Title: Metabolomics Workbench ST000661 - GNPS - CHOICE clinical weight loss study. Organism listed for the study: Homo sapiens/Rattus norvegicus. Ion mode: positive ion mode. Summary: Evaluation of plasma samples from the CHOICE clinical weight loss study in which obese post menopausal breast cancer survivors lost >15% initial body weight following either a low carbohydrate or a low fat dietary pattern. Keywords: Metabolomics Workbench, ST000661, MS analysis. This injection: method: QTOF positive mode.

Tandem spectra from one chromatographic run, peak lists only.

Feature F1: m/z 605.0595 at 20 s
328.9325[15],338.0528[3],339.0419[3],411.0434[5],413.0219[100],431.0366[5],444.0546[6],491.0008[7],509.0123[55],526.7251[4],544.8328[4],587.0649[7]

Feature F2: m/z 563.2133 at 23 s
120.9689[3],136.9400[68],202.9679[14],218.9435[49],234.9182[10],284.9724[20],300.9463[100],316.9211[34],316.9824[4],382.9506[20],383.0471[3],398.9232[16],444.1828[6],445.1875[21],464.9543[44],480.9228[24],480.9451[5],503.1865[12],545.2050[15],563.2052[27]

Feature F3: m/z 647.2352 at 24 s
136.9413[26],138.9387[24],218.9441[18],220.9409[24],284.9709[22],286.9666[15],292.8733[19],300.9466[42],302.9444[62],315.1333[18],318.9180[27],368.9095[15],368.9817[13],464.9537[25],466.9516[30],482.9254[45],546.9517[18],548.9101[13],548.9573[44],564.9207[26],629.2283[52],647.2371[100]

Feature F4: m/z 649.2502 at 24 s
206.9784[4],299.1324[13],299.1465[10],301.1162[7],302.9418[5],319.1266[4],331.1264[5],354.9792[7],445.1736[4],468.9385[6],468.9798[5],469.1315[5],550.7988[9],550.9786[8],550.9993[6],551.1465[6],567.0292[7],567.1115[7],589.2349[4],631.2296[17],632.2309[5],649.2543[100]

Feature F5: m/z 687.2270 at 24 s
136.9429[31],234.9168[42],245.0309[26],292.8759[64],294.8695[41],310.8554[47],327.0306[70],332.8937[55],339.0733[35],392.8415[27],408.8217[34],408.9247[49],465.1180[29],483.1349[84],490.8239[41],506.9360[36],588.7254[31],588.7994[100],588.9135[64],589.0099[33],669.1910[33],669.2280[43]

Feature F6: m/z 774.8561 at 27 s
136.9392[20],218.9439[21],234.9153[35],300.9478[29],316.9204[74],316.9445[6],332.8959[18],383.0048[8],398.9259[25],414.8970[30],480.9278[32],480.9613[6],480.9912[10],496.8994[63],512.8774[18],578.9017[56],594.8738[61],594.9182[11],676.7311[16],676.8759[40],676.9420[23],774.8592[100]

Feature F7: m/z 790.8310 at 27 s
136.9408[14],176.8771[7],218.9412[13],234.9162[35],300.9486[11],316.9203[78],332.8947[39],398.7901[6],398.9255[20],414.8957[49],430.8689[7],456.9068[5],496.9050[66],511.2525[5],512.8748[75],528.8447[9],594.8768[100],610.8497[68],692.7173[4],692.7693[6],692.8503[50],790.8289[97]

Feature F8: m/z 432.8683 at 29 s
136.9407[41],136.9612[3],138.9349[9],176.8779[100],192.9080[11],234.9127[8],236.8850[42],236.9175[26],334.8927[19]

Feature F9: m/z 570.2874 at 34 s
116.9689[13],195.0366[100],570.2881[66]

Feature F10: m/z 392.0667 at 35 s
307.1959[7],351.1839[10],376.2610[100]

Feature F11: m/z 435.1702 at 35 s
59.0634[8],60.0623[3],60.0842[3],83.0526[4],117.0113[10],129.0100[3],135.0205[5],147.0201[13],159.0208[3],165.0306[26],183.0415[33],195.0374[4],215.0813[4],229.0036[68],293.1868[3],376.2595[84],379.1089[15],417.1577[12],417.1815[6],435.1704[100]

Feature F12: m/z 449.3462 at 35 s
74.1000[22],116.9690[5],195.0349[17],271.2011[11],376.2568[72],393.0850[19],393.0957[5],431.3158[32],449.3499[100]

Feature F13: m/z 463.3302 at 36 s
88.0762[9],88.0913[3],195.0350[9],205.1242[7],302.1847[3],345.2036[4],376.2590[90],376.2914[4],417.3406[3],444.9894[8],446.1208[4],463.3243[100]

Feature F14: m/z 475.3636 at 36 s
100.1139[9],302.1916[3],376.2587[72],415.2081[19],475.3624[100]

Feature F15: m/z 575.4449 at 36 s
69.0725[3],142.1589[21],200.2023[14],200.2223[2],376.2611[18],530.1963[12],530.2133[4],539.3008[16],557.3735[4],575.4523[100]

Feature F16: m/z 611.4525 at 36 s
195.0386[2],219.1739[35],375.9836[2],376.2602[57],611.4512[100]

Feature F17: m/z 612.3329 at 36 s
116.9680[6],134.9801[4],195.0374[43],219.1746[8],237.0829[100],376.2580[10],377.2610[6],594.2524[3],612.3278[28]

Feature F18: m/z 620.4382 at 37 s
143.1096[6],185.1307[14],195.0426[7],245.1664[35],245.1893[100],308.1294[5],376.2586[25],414.2117[5],602.4109[26],620.4344[49]

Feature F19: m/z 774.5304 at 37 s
398.2415[99],399.2452[100]

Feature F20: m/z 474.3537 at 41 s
59.0647[14],88.0771[3],119.0857[7],279.2320[5],331.1319[5],387.1882[4],414.2060[100],414.2490[4],415.2137[9],432.2144[5],457.3348[8],474.3494[5]

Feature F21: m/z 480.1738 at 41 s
116.9676[17],134.9799[3],195.0358[100],201.0525[4],286.1431[21],398.2336[3],407.1007[11],443.9900[4],463.1691[16],480.1672[12]

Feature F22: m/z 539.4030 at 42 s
59.0667[20],59.0846[3],153.1385[4],164.1235[5],195.0353[18],284.0496[7],307.1532[4],477.2982[8],479.1619[9],479.2986[5],480.1096[14],521.3470[29],522.2112[10],537.0966[12],539.3970[100]

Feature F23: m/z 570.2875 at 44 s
116.9689[12],195.0365[100],570.2883[83]

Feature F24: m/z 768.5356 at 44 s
376.2588[100],393.2859[56],751.5124[9],768.5393[19]

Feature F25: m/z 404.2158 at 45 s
175.0157[17],231.0774[4],275.0687[7],331.1314[68],387.1927[100]

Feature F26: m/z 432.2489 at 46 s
116.9693[13],119.0872[9],129.0614[4],135.0782[5],175.0157[23],195.0408[19],196.0373[9],237.0810[5],237.0931[5],238.0860[19],275.0674[5],331.1302[97],378.2867[6],387.1924[100],390.9690[5],391.1669[17],396.2979[7],414.3074[7],415.1978[8],415.2139[16],432.2509[82]

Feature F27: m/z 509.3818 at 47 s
116.9719[7],134.9884[6],184.0710[8],191.1801[8],195.0361[68],223.1668[9],249.1850[11],263.1342[8],337.0296[9],363.2669[9],389.1973[7],393.0948[16],413.3323[7],449.1342[28],449.2600[8],456.3424[5],473.3533[8],474.3635[14],491.2459[8],491.3715[40],492.3781[28],509.3789[100]

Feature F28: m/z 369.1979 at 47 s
83.0518[14],175.0170[7],227.0473[5],257.0545[11],313.1197[100]

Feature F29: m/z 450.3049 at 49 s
59.0647[11],98.9844[5],127.0882[3],159.1161[3],195.0352[9],208.9548[3],212.9474[4],320.9109[7],322.9171[4],322.9374[4],337.0230[12],338.0259[20],390.9634[4],393.0801[5],394.0882[32],409.1747[92],432.3320[4],432.8820[29],432.9188[4],433.1485[18],450.3054[100]

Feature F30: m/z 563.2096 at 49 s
116.9701[12],195.0358[100],369.0358[4],371.0524[3],563.2078[29]

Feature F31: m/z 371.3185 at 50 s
85.0307[21],86.0346[3],116.9685[47],134.9766[6],175.0126[4],184.8554[4],195.0356[100],231.0777[9],268.9465[11],294.9958[3],310.9950[5],311.0090[3],312.2230[11],314.1368[5],315.1332[7],315.1562[7],329.0045[28],353.0451[11]

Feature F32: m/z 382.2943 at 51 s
116.9707[7],126.0982[5],149.1006[9],175.1441[18],189.1295[6],195.0438[13],207.2131[13],217.1597[7],231.1746[14],235.2034[7],281.1400[5],283.2407[8],287.2437[18],301.2532[37],303.2816[5],319.2561[11],319.2710[7],329.2463[20],346.0209[25],347.2535[73],365.2677[22],382.2898[100]

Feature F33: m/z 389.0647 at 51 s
116.9682[32],134.9784[4],195.0357[100],371.0536[17],389.0659[5]

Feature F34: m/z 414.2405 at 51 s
145.0463[16],195.0374[9],297.2649[11],313.1132[35],313.1276[12],361.2673[38],369.1815[100],396.2191[92]

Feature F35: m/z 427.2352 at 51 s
59.0646[45],232.9898[17],427.2352[100]

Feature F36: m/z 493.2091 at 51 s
175.0138[10],231.0873[4],275.0658[4],321.0313[3],331.1287[43],339.0385[8],369.1836[10],377.0934[20],387.1910[18],395.1027[39],433.1574[27],451.1624[100],451.2063[4],493.2101[66]

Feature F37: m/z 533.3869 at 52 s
195.0345[5],497.3739[4],533.3819[100]

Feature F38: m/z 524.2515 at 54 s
331.1296[12],377.0914[6],387.1944[9],395.1029[16],433.1549[8],451.1651[100],507.2263[5],524.2520[10]

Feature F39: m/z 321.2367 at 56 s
131.0899[18],149.0261[19],195.0354[8],220.1082[23],239.1337[100],285.1267[7]

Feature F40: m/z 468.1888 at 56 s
135.0201[4],275.0747[5],313.1129[7],331.1381[31],377.0864[10],387.1981[24],395.0997[63],427.1501[6],451.1653[100],451.1901[17]

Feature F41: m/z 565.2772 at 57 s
59.0636[6],116.9701[5],195.0358[31],268.9524[4],310.9961[4],329.0071[15],371.0541[100],509.2122[4],565.2791[47]

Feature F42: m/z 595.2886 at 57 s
59.0642[10],195.0338[5],401.1985[18],539.2249[13],539.2505[2],577.0949[4],595.2897[100]

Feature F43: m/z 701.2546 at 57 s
116.9690[6],195.0362[63],451.1587[6],507.3588[2],645.1913[12],699.0179[3],701.2554[100]

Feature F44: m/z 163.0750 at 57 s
50.0211[12],51.0285[15],53.0487[11],77.0410[61],77.0573[15],105.0347[99],145.0090[12],163.0773[100]

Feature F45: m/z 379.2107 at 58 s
71.0880[11],101.0616[25],119.0694[5],149.0228[100],214.9525[17],214.9622[5],256.9704[15],261.1473[10],296.1654[20],338.2057[4],343.2472[23],361.2016[12],379.2124[9]

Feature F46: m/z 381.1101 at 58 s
116.9669[4],172.9448[9],195.0351[20],216.9311[5],239.1336[64],280.1617[12],299.1844[6],381.1060[100]

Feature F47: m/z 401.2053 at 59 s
59.0646[100],119.0502[10],207.0995[3],289.0689[32],340.9759[18],341.0911[13]

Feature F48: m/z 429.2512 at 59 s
59.0615[18],59.0687[17],157.0090[4],193.0192[12],195.0348[13],195.0542[4],235.0671[7],261.1136[2],368.9814[3],371.0511[69],385.2286[15],429.2513[100]

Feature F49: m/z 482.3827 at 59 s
116.9682[7],175.0143[7],182.0585[7],195.0352[47],279.2273[11],305.2440[13],315.2253[8],329.2567[12],345.2847[8],383.3372[12],387.3282[7],401.3466[18],401.3683[7],411.3094[8],411.3254[39],419.3503[23],426.1108[37],429.3381[81],447.3456[100],447.3749[7],465.3618[81],482.3892[23]

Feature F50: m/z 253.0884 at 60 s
59.0646[46],88.9384[4],114.9550[4],116.9683[88],134.9793[5],195.0359[100],253.0887[10]

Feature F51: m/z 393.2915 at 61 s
149.0230[22],219.1714[3],302.1899[4],333.2774[4],347.2930[3],375.2919[4],376.2602[100],393.2896[26]

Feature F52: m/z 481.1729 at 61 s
83.0478[4],165.0457[4],175.0137[4],181.0252[4],195.0428[15],313.1227[6],369.0372[3],369.1781[6],425.1160[94],481.1729[100]

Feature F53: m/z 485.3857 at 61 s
81.0736[16],95.0876[17],171.1327[6],279.2500[22],404.3585[100],414.3406[50],431.3555[28],432.3587[83],432.3762[18],450.3659[56],467.3625[10],467.3830[29],468.3770[48]

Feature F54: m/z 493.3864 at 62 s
116.9722[11],163.0105[4],195.0343[100],213.1623[13],215.1792[4],317.2423[11],369.1822[17],433.1577[25],439.3537[47],457.3622[6],475.3737[79],475.4048[39],493.3880[77]

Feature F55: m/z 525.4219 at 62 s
59.0635[23],184.0750[9],195.0373[14],337.1980[4],395.0977[9],396.0993[22],452.1679[100],466.2583[14],489.3523[5],508.2207[10],525.4272[54]

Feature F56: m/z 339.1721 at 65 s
57.0721[9],84.0832[14],98.9755[24],116.9831[10],129.0719[29],158.9986[6],227.0457[59],256.1296[14],256.9667[100],279.1901[8],283.1076[81]

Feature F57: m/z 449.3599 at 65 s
116.9691[7],159.1160[5],255.0023[33],261.2222[12],273.2249[3],337.0221[3],385.3460[11],389.3501[23],393.0468[11],393.0874[15],403.3179[4],403.3454[11],403.3667[19],413.3441[29],413.3628[4],431.3119[12],431.3531[100],449.3554[79]

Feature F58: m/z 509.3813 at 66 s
319.2652[2],339.2500[5],393.0832[2],393.1168[6],403.3589[3],404.3665[4],413.3441[4],431.3569[6],432.3554[2],438.3434[3],448.9973[15],449.1311[2],449.1451[6],449.3554[2],455.3488[2],474.3668[9],491.2565[3],491.2921[2],491.3687[15],491.3983[2],492.3906[2],509.3794[100]

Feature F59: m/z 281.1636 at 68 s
57.0747[7],95.0929[10],121.0294[17],122.0301[5],122.0392[9],123.0323[16],149.0224[67],150.0263[87],151.0280[100],153.1331[4],193.1263[7],206.0853[11],207.0907[26],239.1059[7],239.1508[7],263.2457[10],281.1662[41]

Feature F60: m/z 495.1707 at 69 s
104.1130[24],105.1113[14],124.9995[10],166.0637[5],184.0725[100],185.0748[35],195.0336[15],217.0163[62],301.1397[49],374.9461[14],390.9739[4],418.2506[7],477.3026[8],477.3216[37],495.1675[22]
